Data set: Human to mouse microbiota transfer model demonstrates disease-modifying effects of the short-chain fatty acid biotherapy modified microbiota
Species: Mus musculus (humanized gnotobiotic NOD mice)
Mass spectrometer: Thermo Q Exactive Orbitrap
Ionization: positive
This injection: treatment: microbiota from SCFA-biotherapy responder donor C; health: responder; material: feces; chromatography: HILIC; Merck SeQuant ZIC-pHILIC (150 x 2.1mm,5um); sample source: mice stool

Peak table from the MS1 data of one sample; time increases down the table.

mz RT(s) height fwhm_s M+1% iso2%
335.1581 1130 1.5e6 23 24 -
191.1548 1130 1.3e6 76 - -
279.1709 1132 1.5e6 21 - -
241.1553 1133 5.0e6 42 - -
320.1822 1133 2.1e6 14 25 -
126.0916 1133 1.5e6 30 - -
267.1909 1134 1.1e6 25 - -
293.1713 1135 3.0e6 50 - -
355.2230 1135 2.8e6 30 24 -
281.1865 1138 1.6e6 35 - -
277.1773 1138 1.1e6 27 - -
309.1454 1141 1.2e6 36 - -
137.1076 1142 1.6e6 37 - -
310.2130 1145 1.1e6 34 - -
499.2256 1146 1.2e6 14 - -
352.1798 1147 1.8e6 21 19 -
193.1342 1148 2.0e6 64 - -
279.1557 1149 2.9e6 32 - -
296.1347 1149 1.3e6 69 - -
228.1705 1151 2.7e6 33 12 -
311.1971 1151 1.1e6 25 - -
454.3476 1154 4.7e6 269 - -
206.1525 1154 4.2e6 27 29 -
346.1766 1154 3.0e6 41 - -
157.1340 1155 3.8e6 28 - -
345.2023 1155 1.2e6 30 - -
243.1456 1156 2.4e6 24 - -
270.1816 1160 1.7e6 42 - -
196.1452 1160 1.1e6 26 - -
234.0776 1166 2.8e6 139 - -
452.2002 1167 3.4e6 25 - -
296.1973 1167 2.9e6 49 - -
161.1289 1167 1.3e6 35 - -
205.1553 1168 1.6e6 24 - -
167.1184 1169 3.5e6 60 - -
270.6430 1170 1.0e6 14 33 -
319.1622 1171 5.5e6 23 - -
398.2044 1174 2.8e6 53 - -
364.1870 1175 1.7e6 46 - -
282.1571 1175 1.3e6 23 - -
128.9538 1176 1.3e6 150 - -
236.1499 1177 1.3e6 23 - -
359.1949 1178 1.0e6 26 - -
242.1614 1179 1.4e6 28 - -
340.1870 1180 1.1e6 21 - -
345.1814 1182 1.9e6 25 - -
321.0935 1182 1.1e6 13 - -
423.2280 1182 1.1e6 26 - -
374.2371 1184 1.4e6 129 - -
326.2080 1186 2.1e6 41 15 -
280.1399 1186 1.7e6 34 - -
148.0972 1187 5.0e6 92 8 -
213.1354 1187 2.1e6 22 - -
273.1566 1187 1.9e6 19 - -
237.1239 1187 1.2e6 27 - -
409.1970 1188 1.9e6 34 35 -
237.1605 1189 2.8e6 36 13 -
267.1709 1190 5.2e6 36 - -
128.1072 1190 5.0e6 27 10 -
274.1401 1190 1.0e6 20 - -
231.1344 1191 1.6e6 23 - -
308.1975 1191 1.4e6 55 - -
340.0201 1192 1.0e6 9 - -
373.2338 1193 5.7e6 450 - -
271.1657 1193 3.1e6 37 16 -
260.1973 1195 2.1e6 17 15 -
290.1507 1195 1.5e6 29 - -
401.2401 1195 1.4e6 19 - -
182.1028 1195 1.4e6 40 - -
157.5972 1195 1.1e6 24 - -
327.1683 1195 1.1e6 16 - -
136.0971 1197 4.5e6 36 - -
146.1371 1197 3.3e6 32 - -
428.2150 1197 2.0e6 24 28 -
289.2322 1198 2.3e6 17 - -
255.1458 1198 1.5e6 15 - -
351.2509 1198 1.2e6 9 - -
350.1714 1198 1.1e6 22 - -
288.1712 1198 1.0e6 32 - -
248.1430 1199 1.8e6 32 - -
147.1131 1201 4.0e6 26 7 -
207.1134 1202 1.9e6 26 - -
267.1346 1202 1.2e6 24 - -
231.1708 1203 1.6e6 23 - -
284.1976 1203 1.0e6 18 - -
257.1616 1204 1.1e6 21 - -
435.2607 1205 1.3e6 22 - -
454.2198 1205 1.2e6 15 25 -
138.1120 1206 2.6e6 15 - -
370.2336 1207 1.8e6 24 - -
387.2495 1207 1.1e6 136 - -
405.2505 1207 1.1e6 23 25 -
179.0926 1208 3.0e6 15 17 -
246.1344 1208 1.3e6 25 - -
471.2200 1208 1.2e6 18 - -
348.1922 1209 3.7e6 26 - -
292.1874 1209 1.4e6 17 - -
306.1815 1209 1.4e6 38 - -
369.2139 1209 1.1e6 17 - -
361.1974 1210 4.0e6 26 22 -
537.2457 1210 3.5e6 15 33 -
449.2405 1210 3.4e6 20 24 -
256.1660 1210 2.7e6 27 - -
358.1795 1210 1.3e6 18 - -
381.2498 1212 1.1e6 15 - -
393.2218 1213 2.0e6 36 - -
338.2076 1213 1.8e6 55 - -
137.1077 1213 1.8e6 40 - -
393.1695 1213 1.6e6 27 - -
215.6553 1213 1.6e6 15 - -
197.1291 1214 5.5e6 33 - -
465.2716 1214 4.5e6 14 29 -
303.1675 1215 1.3e6 15 - -
227.1506 1216 1.6e6 25 - -
380.1820 1217 5.1e6 24 - -
263.1611 1217 1.4e6 22 - -
264.1712 1218 3.2e6 35 - -
392.2172 1218 1.1e6 19 - -
248.6355 1219 1.2e6 18 - -
286.1766 1219 1.2e6 25 - -
398.1929 1220 3.3e6 17 - -
369.0973 1220 1.4e6 16 - -
236.1499 1221 4.0e6 19 - -
336.1920 1221 2.4e6 28 - -
404.1343 1222 1.7e6 16 31 -
179.1184 1223 2.0e6 69 - -
224.1762 1223 1.9e6 16 - -
367.1863 1223 1.3e6 23 39 -
280.1659 1224 3.4e6 19 19 -
322.1763 1224 2.0e6 47 - -
155.1182 1224 1.8e6 23 - -
326.1698 1224 1.5e6 12 - -
301.1760 1224 1.5e6 26 - -
151.6021 1225 1.3e6 10 - -
166.1079 1225 1.2e6 32 - -
151.6363 1226 1.6e6 15 - -
254.1869 1226 1.5e6 78 - -
187.1447 1226 1.3e6 10 - -
151.6430 1226 1.2e6 16 - -
391.2344 1227 3.6e6 19 17 -
445.2415 1227 2.8e6 15 - -
151.6387 1227 2.4e6 13 - -
373.1746 1227 1.8e6 34 - -
316.1996 1227 1.6e6 10 - -
355.2340 1227 1.0e6 20 - -
302.2442 1228 3.7e6 13 17 -
340.1875 1228 2.4e6 27 - -
356.1820 1228 2.1e6 25 - -
242.1504 1228 1.5e6 19 - -
305.1499 1229 1.5e6 29 - -
276.1711 1229 1.5e6 24 - -
325.1762 1229 1.2e6 21 - -
368.2182 1229 1.0e6 28 - -
402.2348 1230 1.3e6 17 - -
421.2447 1231 2.0e6 16 - -
295.1658 1231 1.3e6 41 - -
384.2119 1232 2.6e6 29 26 -
217.1552 1233 3.6e6 12 13 -
327.1914 1233 3.2e6 16 - -
296.1609 1233 2.5e6 16 - -
179.1289 1233 2.2e6 14 - -
366.2020 1233 1.4e6 28 - -
151.6049 1233 1.3e6 17 - -
294.6772 1233 1.3e6 21 - -
269.1694 1233 1.1e6 18 - -
151.6504 1233 1.1e6 5 - -
357.2500 1234 2.8e6 16 - -
437.2042 1234 1.7e6 16 27 -
383.2285 1235 5.5e6 13 15 -
451.2556 1235 2.9e6 13 31 -
315.1550 1236 2.8e6 73 - -
104.0938 1236 1.8e6 6 - -
340.1398 1236 1.6e6 31 - -
576.2559 1236 1.3e6 16 36 -
293.1607 1238 2.5e6 19 - -
379.2343 1238 1.2e6 20 - -
153.1026 1239 3.7e6 26 - -
407.2292 1240 3.3e6 17 - -
149.1077 1240 2.1e6 47 - -
332.1691 1240 1.7e6 21 - -
272.1730 1240 1.6e6 11 - -
409.2447 1241 1.1e6 21 - -
341.2188 1242 5.5e6 13 17 -
251.1394 1242 1.6e6 18 23 -
316.1863 1243 2.8e6 13 18 -
281.1500 1243 1.9e6 19 23 -
104.1000 1243 1.6e6 18 - -
345.1656 1243 1.4e6 42 - -
361.1758 1243 1.3e6 17 - -
104.0960 1243 1.2e6 11 - -
228.1340 1243 1.1e6 40 - -
105.1043 1243 1.0e6 20 - -
310.1754 1245 2.7e6 59 - -
324.1917 1245 2.7e6 69 - -
117.5839 1245 1.3e6 10 - -
243.1706 1245 1.2e6 30 - -
258.1552 1246 5.7e6 20 9 -
316.1617 1247 2.7e6 22 - -
333.1768 1247 1.2e6 21 - -
411.2356 1248 5.7e6 12 24 -
116.1072 1248 4.2e6 21 9 -
416.2041 1248 3.8e6 31 25 -
250.1556 1248 3.1e6 20 - -
130.0865 1248 2.3e6 36 - -
553.2403 1248 1.1e6 14 35 -
481.2145 1248 1.7e6 16 - -
273.1572 1248 1.3e6 22 - -
261.1446 1248 1.2e6 20 - -
287.6695 1249 2.7e6 18 - -
458.2232 1249 1.2e6 42 - -
413.2518 1250 3.8e6 14 - -
370.1975 1250 2.4e6 32 - -
272.1972 1250 2.3e6 22 - -
117.1024 1250 1.7e6 20 - -
355.1865 1250 1.1e6 39 - -
200.1399 1251 5.5e6 22 13 -
352.1869 1251 3.9e6 25 - -
147.1131 1251 2.6e6 22 - -
265.1762 1251 1.9e6 20 - -
371.1814 1251 1.5e6 53 32 -
336.1736 1251 1.2e6 15 - -
402.2461 1252 1.0e6 9 - -
255.6559 1253 1.2e6 14 - -
401.2411 1255 5.5e6 9 - -
123.0919 1255 4.7e6 35 - -
283.1656 1255 3.3e6 39 - -
301.1879 1255 2.9e6 22 - -
298.1886 1256 4.9e6 12 16 -
355.2343 1256 3.7e6 14 23 -
431.2620 1256 2.1e6 16 - -
347.1816 1257 3.8e6 15 - -
270.1443 1257 3.0e6 20 15 -
359.2012 1257 2.5e6 27 - -
527.2361 1257 1.4e6 14 34 -
228.1702 1257 1.3e6 20 - -
399.1754 1257 1.2e6 14 - -
382.1976 1258 4.1e6 23 - -
362.2042 1258 3.1e6 14 19 -
216.1349 1258 1.4e6 11 - -
266.1496 1259 5.6e6 13 15 -
402.2218 1259 1.7e6 13 - -
417.2460 1259 1.4e6 13 32 -
391.2166 1259 1.4e6 14 - -
415.2060 1260 3.7e6 28 - -
327.2038 1260 2.5e6 10 - -
138.1120 1260 1.9e6 12 - -
341.1710 1260 1.6e6 59 - -
303.1687 1260 1.6e6 16 - -
272.1609 1260 1.0e6 19 - -
455.2428 1260 1.0e6 12 - -
343.1865 1261 4.2e6 25 - -
150.1127 1261 1.2e6 22 - -
184.1167 1261 1.1e6 18 - -
429.2465 1263 3.4e6 22 - -
224.1404 1263 3.0e6 16 - -
373.1968 1263 2.1e6 14 - -
353.1858 1263 1.1e6 20 - -
186.1243 1263 1.1e6 24 - -
134.1178 1264 4.0e6 20 7 -
262.1556 1264 2.5e6 38 - -
332.1830 1264 1.1e6 9 - -
97.9915 1264 4.9e6 127 - -
224.1294 1265 2.4e6 70 34 -
203.1032 1265 1.1e6 23 - -
309.1665 1266 3.5e6 19 - -
166.1079 1266 3.0e6 23 - -
209.1290 1267 5.8e6 20 14 -
325.1887 1267 1.7e6 16 - -
244.1656 1268 1.6e6 19 - -
274.1398 1268 1.1e6 26 - -
317.0975 1269 1.9e6 19 - -
297.1448 1269 1.9e6 26 - -
327.1554 1269 1.3e6 27 - -
340.1874 1270 4.1e6 15 - -
374.1926 1270 3.9e6 14 22 -
368.1818 1270 2.6e6 19 26 -
386.1920 1270 2.2e6 19 19 -
383.1940 1270 2.1e6 15 - -
338.1714 1270 1.6e6 25 32 -
265.1128 1270 1.2e6 27 - -
265.1178 1270 1.2e6 31 - -
284.1599 1271 1.3e6 16 - -
324.1562 1272 1.7e6 13 - -
312.1645 1272 1.5e6 19 - -
335.1728 1272 1.1e6 17 - -
290.2080 1272 1.0e6 29 - -
266.1611 1273 5.6e6 16 11 -
92.0707 1273 1.8e6 24 - -
230.1503 1274 2.0e6 18 13 -
398.1921 1276 2.3e6 35 - -
279.1554 1276 1.9e6 28 - -
296.1603 1276 1.5e6 16 - -
347.1948 1277 3.6e6 23 19 -
417.1859 1277 2.1e6 21 - -
425.1918 1277 1.9e6 26 - -
188.1400 1277 1.4e6 20 - -
221.1501 1277 1.3e6 15 - -
163.1081 1277 1.3e6 16 - -
330.1666 1278 1.8e6 12 - -
404.2028 1279 1.8e6 13 - -
437.2251 1279 1.6e6 17 - -
416.1558 1280 1.4e6 22 28 -
139.0182 1281 3.9e6 530 - -
359.1814 1281 3.0e6 28 - -
202.1446 1282 1.4e6 25 - -
260.1973 1282 3.1e6 13 15 -
191.1396 1282 1.5e6 13 - -
465.2090 1282 1.4e6 20 - -
442.1995 1282 1.2e6 11 - -
331.1498 1283 1.9e6 16 - -
158.6213 1283 1.0e6 10 - -
285.1449 1284 3.4e6 66 - -
214.1554 1284 1.6e6 17 - -
116.0708 1285 5.1e6 13 - -
195.1135 1285 3.3e6 27 - -
141.1138 1285 1.5e6 88 - -
407.2030 1285 1.2e6 13 - -
363.1765 1286 4.8e6 32 - -
259.1407 1286 2.7e6 19 - -
115.0869 1286 1.4e6 13 - -
377.1187 1286 1.2e6 12 - -
229.1551 1286 1.1e6 14 - -
327.2033 1287 3.3e6 18 - -
228.1460 1288 1.4e6 15 - -
257.1615 1288 1.3e6 20 - -
236.1763 1289 2.7e6 21 - -
389.1923 1289 2.6e6 16 30 -
454.2040 1289 1.8e6 39 - -
146.1656 1289 1.5e6 87 - -
405.1870 1289 1.2e6 35 - -
165.1027 1292 1.7e6 66 - -
132.1022 1292 1.6e6 23 - -
177.1236 1292 1.2e6 15 - -
197.1291 1293 3.4e6 31 - -
237.1240 1293 1.9e6 25 - -
318.1778 1293 1.6e6 27 - -
360.1651 1294 4.9e6 27 - -
393.1876 1294 2.0e6 18 - -
182.1029 1296 5.8e6 43 6 -
238.1358 1296 2.3e6 13 23 -
259.1769 1296 1.5e6 16 - -
311.1415 1296 1.3e6 15 25 -
407.1296 1297 5.6e6 14 20 7
399.1885 1297 3.2e6 18 20 -
406.1332 1297 1.4e6 15 - -
97.9915 1298 5.1e6 84 - -
164.1286 1298 3.8e6 21 11 -
343.1983 1298 3.8e6 15 - -
123.0406 1298 3.6e6 382 - -
186.1243 1298 3.4e6 17 - -
329.1523 1298 2.5e6 15 33 -
167.1184 1298 3.7e6 17 10 -
276.1561 1298 3.2e6 49 - -
375.1759 1298 1.8e6 21 - -
252.1347 1299 3.9e6 14 13 6
211.1448 1299 1.8e6 20 - -
354.1819 1300 2.6e6 60 - -
423.1983 1301 2.0e6 14 - -
273.1565 1301 1.5e6 15 - -
274.1397 1302 2.4e6 31 - -
254.1503 1302 1.9e6 15 - -
481.2037 1302 1.2e6 16 26 -
144.1023 1303 1.5e6 15 - -
181.1341 1305 5.5e6 19 11 -
175.1447 1305 1.5e6 17 - -
376.1721 1306 3.0e6 16 - -
117.1025 1306 2.4e6 20 8 -
259.1293 1308 5.6e6 23 14 -
162.0765 1308 4.1e6 29 8 -
216.1348 1312 2.7e6 21 12 -
289.1392 1315 5.2e6 19 12 -
234.1342 1315 3.4e6 38 14 -
349.1610 1318 5.7e6 19 17 -
219.1345 1318 3.5e6 28 11 -
135.0920 1318 1.8e6 52 - -
189.1352 1319 3.6e6 18 10 -
215.1507 1325 2.1e6 20 10 -
423.1244 1325 1.6e6 16 19 -
439.1933 1326 2.3e6 14 24 -
168.1136 1326 1.1e6 19 - -
275.1720 1328 3.5e6 17 11 -
337.1721 1329 3.7e6 15 16 -
271.1293 1329 1.2e6 33 - -
191.0772 1330 1.4e6 17 - -
169.0953 1331 4.6e6 16 8 -
191.1032 1331 3.0e6 14 - -
129.1026 1331 2.9e6 17 - -
229.1300 1332 1.5e6 17 - -
226.0869 1332 1.4e6 17 - -
148.1103 1332 1.0e6 16 - -
358.2010 1333 2.9e6 17 15 -
155.1274 1333 2.2e6 15 - -
147.1331 1334 1.1e6 15 - -
319.1641 1336 2.2e6 14 17 -
254.1617 1336 1.1e6 51 - -
304.1504 1337 1.4e6 60 - -
241.1189 1339 1.8e6 25 - -
378.1764 1350 3.7e6 42 18 -
97.9915 1359 4.1e6 13 - -
165.1028 1373 1.5e6 46 - -
